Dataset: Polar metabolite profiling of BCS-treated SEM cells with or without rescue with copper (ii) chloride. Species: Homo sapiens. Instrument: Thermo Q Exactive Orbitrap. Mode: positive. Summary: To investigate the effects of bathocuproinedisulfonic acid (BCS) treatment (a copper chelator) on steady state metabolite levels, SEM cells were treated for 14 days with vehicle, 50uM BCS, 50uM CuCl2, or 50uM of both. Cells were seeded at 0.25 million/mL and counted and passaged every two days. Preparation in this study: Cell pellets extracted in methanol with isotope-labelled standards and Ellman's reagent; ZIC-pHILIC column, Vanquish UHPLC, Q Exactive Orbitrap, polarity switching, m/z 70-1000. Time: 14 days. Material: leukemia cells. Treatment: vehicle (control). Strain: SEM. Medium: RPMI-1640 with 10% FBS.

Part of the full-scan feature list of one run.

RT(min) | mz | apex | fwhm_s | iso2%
4.75 | 403.303 | 9.1e4 | 16 | -
4.75 | 235.154 | 8.7e4 | 57 | -
4.75 | 178.050 | 8.3e4 | 57 | -
4.75 | 414.099 | 8.2e4 | 12 | -
4.75 | 117.066 | 7.9e4 | 6 | -
4.75 | 312.125 | 7.6e4 | 26 | -
4.75 | 191.027 | 7.2e4 | 31 | -
4.75 | 144.102 | 6.7e4 | 26 | -
4.75 | 246.114 | 6.5e4 | 12 | -
4.75 | 157.086 | 6.2e4 | 48 | -
4.75 | 221.138 | 6.2e4 | 12 | -
4.75 | 137.060 | 5.4e4 | 13 | -
4.78 | 148.060 | 4.6e5 | 50 | -
4.78 | 241.154 | 3.3e5 | 25 | -
4.78 | 403.003 | 1.1e5 | 36 | -
4.78 | 293.195 | 8.9e4 | 17 | -
4.78 | 132.102 | 8.7e4 | 23 | -
4.78 | 267.050 | 8.5e4 | 25 | -
4.78 | 73.065 | 7.8e4 | 13 | -
4.78 | 337.013 | 6.5e4 | 20 | -
4.80 | 202.090 | 1.1e5 | 20 | -
4.80 | 170.081 | 6.8e4 | 29 | -
4.80 | 329.153 | 6.6e4 | 19 | -
4.80 | 214.100 | 6.2e4 | 13 | -
4.80 | 270.116 | 6.1e4 | 12 | -
4.80 | 258.170 | 5.7e4 | 10 | -
4.80 | 208.154 | 5.4e4 | 12 | -
4.85 | 330.007 | 1.1e5 | 44 | -
4.85 | 388.339 | 7.2e4 | 15 | -
4.85 | 340.030 | 6.5e4 | 16 | -
4.85 | 294.206 | 5.8e4 | 13 | -
4.85 | 153.127 | 5.6e4 | 13 | -
4.87 | 187.180 | 7.2e5 | 16 | -
4.87 | 193.083 | 1.5e5 | 17 | -
4.87 | 248.160 | 9.8e4 | 20 | -
4.87 | 362.155 | 9.6e4 | 19 | -
4.87 | 215.139 | 8.8e4 | 38 | -
4.87 | 295.210 | 8.0e4 | 12 | -
4.87 | 276.195 | 6.9e4 | 16 | -
4.87 | 203.055 | 6.8e4 | 15 | -
4.87 | 127.075 | 6.7e4 | 12 | -
4.87 | 277.200 | 6.4e4 | 23 | -
4.87 | 313.175 | 5.9e4 | 12 | -
4.87 | 90.329 | 5.8e4 | 10 | -
4.90 | 233.065 | 6.5e4 | 17 | -
4.92 | 120.065 | 2.0e5 | 36 | -
4.92 | 174.112 | 8.1e4 | 35 | -
4.92 | 870.941 | 7.2e4 | 22 | -
4.92 | 179.064 | 6.2e4 | 15 | -
4.92 | 89.115 | 5.9e4 | 16 | -
4.95 | 187.108 | 3.4e5 | 29 | -
4.95 | 414.091 | 9.0e4 | 12 | -
4.95 | 347.981 | 7.7e4 | 12 | -
4.95 | 131.085 | 6.4e4 | 15 | -
4.97 | 103.500 | 3.4e5 | 52 | -
4.97 | 184.097 | 1.2e5 | 82 | -
4.97 | 459.974 | 1.1e5 | 13 | -
4.97 | 205.191 | 8.2e4 | 13 | -
4.97 | 206.067 | 7.4e4 | 19 | -
4.99 | 202.107 | 2.4e5 | 83 | -
4.99 | 418.130 | 1.9e5 | 13 | -
4.99 | 869.937 | 1.9e5 | 20 | -
4.99 | 409.939 | 1.7e5 | 13 | -
4.99 | 413.943 | 1.5e5 | 13 | -
4.99 | 240.143 | 6.0e4 | 9 | -
4.99 | 103.955 | 6.0e4 | 13 | -
5.02 | 168.065 | 6.8e4 | 23 | -
5.02 | 320.022 | 6.7e4 | 17 | -
5.02 | 136.076 | 6.1e4 | 9 | -
5.04 | 398.009 | 2.5e5 | 105 | -
5.04 | 231.097 | 1.3e5 | 20 | -
5.04 | 181.991 | 8.5e4 | 12 | -
5.07 | 380.983 | 2.7e5 | 106 | -
5.07 | 279.093 | 1.1e5 | 76 | -
5.07 | 133.101 | 8.3e4 | 16 | -
5.07 | 247.226 | 7.6e4 | 10 | -
5.09 | 176.105 | 2.1e5 | 6 | -
5.09 | 175.116 | 1.3e5 | 28 | -
5.09 | 163.063 | 9.9e4 | 17 | -
5.12 | 140.079 | 3.0e5 | 23 | -
5.12 | 158.090 | 2.8e5 | 25 | -
5.12 | 544.034 | 1.1e5 | 32 | -
5.12 | 103.054 | 1.1e5 | 25 | -
5.12 | 217.140 | 1.0e5 | 17 | -
5.12 | 401.985 | 8.4e4 | 9 | -
5.12 | 217.107 | 7.9e4 | 10 | -
5.12 | 502.242 | 7.7e4 | 13 | -
5.12 | 213.123 | 7.3e4 | 25 | -
5.12 | 227.139 | 7.2e4 | 9 | -
5.12 | 339.035 | 6.1e4 | 31 | -
5.14 | 103.500 | 4.1e5 | 9 | -
5.14 | 131.049 | 1.4e5 | 23 | -
5.14 | 353.021 | 1.2e5 | 31 | -
5.14 | 114.073 | 1.1e5 | 19 | -
5.14 | 183.076 | 1.1e5 | 26 | -
5.14 | 152.107 | 1.1e5 | 28 | -
5.14 | 151.061 | 8.1e4 | 7 | -
5.14 | 226.159 | 8.0e4 | 17 | -
5.14 | 188.129 | 5.8e4 | 12 | -
5.16 | 202.071 | 6.9e5 | 19 | -
5.16 | 111.081 | 6.3e5 | 20 | -
5.16 | 572.082 | 4.0e5 | 19 | -
5.16 | 124.085 | 2.7e5 | 17 | -
5.16 | 169.085 | 1.7e5 | 20 | -
5.16 | 178.118 | 1.5e5 | 22 | -
5.16 | 192.138 | 1.4e5 | 41 | -
5.16 | 569.171 | 1.4e5 | 140 | -
5.16 | 142.050 | 1.3e5 | 20 | -
5.16 | 132.065 | 1.1e5 | 29 | -
5.16 | 204.086 | 8.6e4 | 64 | -
5.16 | 160.097 | 7.2e4 | 17 | -
5.19 | 353.116 | 2.4e5 | 84 | -
5.19 | 562.055 | 2.1e5 | 15 | -
5.19 | 199.116 | 1.4e5 | 17 | -
5.19 | 90.218 | 1.3e5 | 66 | -
5.19 | 125.096 | 6.7e4 | 12 | -
5.19 | 79.021 | 6.2e4 | 7 | -
5.21 | 174.107 | 9.0e4 | 22 | -
5.24 | 380.962 | 3.6e5 | 77 | -
5.24 | 171.076 | 2.8e5 | 32 | -
5.24 | 118.065 | 2.4e5 | 20 | -
5.24 | 172.170 | 1.0e5 | 16 | -
5.24 | 316.176 | 8.8e4 | 20 | -
5.24 | 98.984 | 8.0e4 | 19 | -
5.24 | 240.143 | 7.4e4 | 16 | -
5.24 | 214.032 | 7.2e4 | 12 | -
5.26 | 396.978 | 6.4e5 | 71 | -
5.26 | 414.050 | 4.8e5 | 50 | -
5.26 | 382.015 | 2.2e5 | 74 | -
5.26 | 413.926 | 1.2e5 | 13 | -
5.26 | 195.088 | 1.1e5 | 71 | -
5.26 | 228.243 | 1.1e5 | 20 | -
5.26 | 128.107 | 1.0e5 | 44 | -
5.26 | 573.085 | 9.0e4 | 10 | -
5.26 | 71.085 | 8.8e4 | 13 | -
5.26 | 170.117 | 8.6e4 | 51 | -
5.26 | 761.580 | 7.6e4 | 12 | -
5.26 | 153.066 | 7.3e4 | 25 | -
5.26 | 276.195 | 7.2e4 | 12 | -
5.29 | 414.099 | 1.5e5 | 39 | -
5.29 | 151.112 | 1.0e5 | 22 | -
5.29 | 212.165 | 9.8e4 | 25 | -
5.29 | 301.088 | 7.9e4 | 10 | -
5.29 | 127.112 | 7.5e4 | 29 | -
5.29 | 155.070 | 7.3e4 | 15 | -
5.29 | 178.035 | 7.0e4 | 13 | -
5.29 | 156.102 | 7.0e4 | 13 | -
5.29 | 137.096 | 5.9e4 | 15 | -
5.31 | 327.077 | 1.2e5 | 77 | -
5.31 | 181.122 | 9.5e4 | 52 | -
5.33 | 137.071 | 1.1e5 | 15 | -
5.33 | 87.044 | 8.9e4 | 42 | -
5.33 | 135.080 | 6.7e4 | 13 | -
5.36 | 184.006 | 4.8e5 | 102 | -
5.36 | 144.102 | 2.1e5 | 12 | -
5.36 | 165.996 | 1.8e5 | 74 | -
5.36 | 90.330 | 7.5e4 | 16 | -
5.36 | 123.092 | 5.9e4 | 9 | -
5.38 | 155.081 | 2.2e5 | 17 | -
5.41 | 111.055 | 2.3e5 | 16 | -
5.41 | 189.196 | 9.0e4 | 58 | -
5.41 | 168.138 | 6.9e4 | 9 | -
5.43 | 428.020 | 2.3e5 | 74 | -
5.43 | 187.071 | 1.2e5 | 13 | -
5.43 | 90.547 | 8.7e4 | 33 | -
5.43 | 217.107 | 8.2e4 | 13 | -
5.46 | 418.008 | 5.5e5 | 51 | -
5.46 | 809.893 | 1.6e5 | 13 | -
5.48 | 234.144 | 1.2e5 | 23 | -
5.48 | 73.065 | 1.0e5 | 54 | -
5.48 | 226.159 | 9.6e4 | 15 | -
5.48 | 506.255 | 9.6e4 | 16 | -
5.48 | 107.070 | 8.5e4 | 15 | -
5.50 | 90.219 | 1.2e5 | 36 | -
5.50 | 239.128 | 1.1e5 | 15 | -
5.50 | 293.195 | 1.1e5 | 35 | -
5.50 | 193.090 | 9.1e4 | 13 | -
5.50 | 90.329 | 8.0e4 | 9 | -
5.50 | 314.146 | 7.9e4 | 41 | -
5.50 | 103.626 | 6.8e4 | 28 | -
5.50 | 202.493 | 5.7e4 | 10 | -
5.53 | 379.971 | 6.8e5 | 76 | -
5.53 | 89.995 | 4.6e5 | 41 | -
5.53 | 418.126 | 4.2e5 | 61 | -
5.53 | 414.066 | 2.0e5 | 19 | -
5.53 | 362.973 | 1.7e5 | 90 | -
5.53 | 169.019 | 1.1e5 | 53 | -
5.53 | 103.999 | 6.9e4 | 42 | -
5.55 | 140.107 | 9.2e4 | 12 | -
5.55 | 159.076 | 8.0e4 | 20 | -
5.58 | 418.120 | 2.9e5 | 13 | -
5.58 | 116.143 | 1.3e5 | 61 | -
5.58 | 103.131 | 6.8e4 | 15 | -
5.58 | 154.044 | 6.1e4 | 9 | -
5.58 | 103.955 | 6.0e4 | 13 | -
5.60 | 192.087 | 6.6e5 | 17 | -
5.60 | 535.091 | 6.0e5 | 25 | -
5.60 | 103.500 | 4.8e5 | 38 | -
5.60 | 90.108 | 4.5e5 | 76 | -
5.60 | 409.945 | 4.1e5 | 61 | -
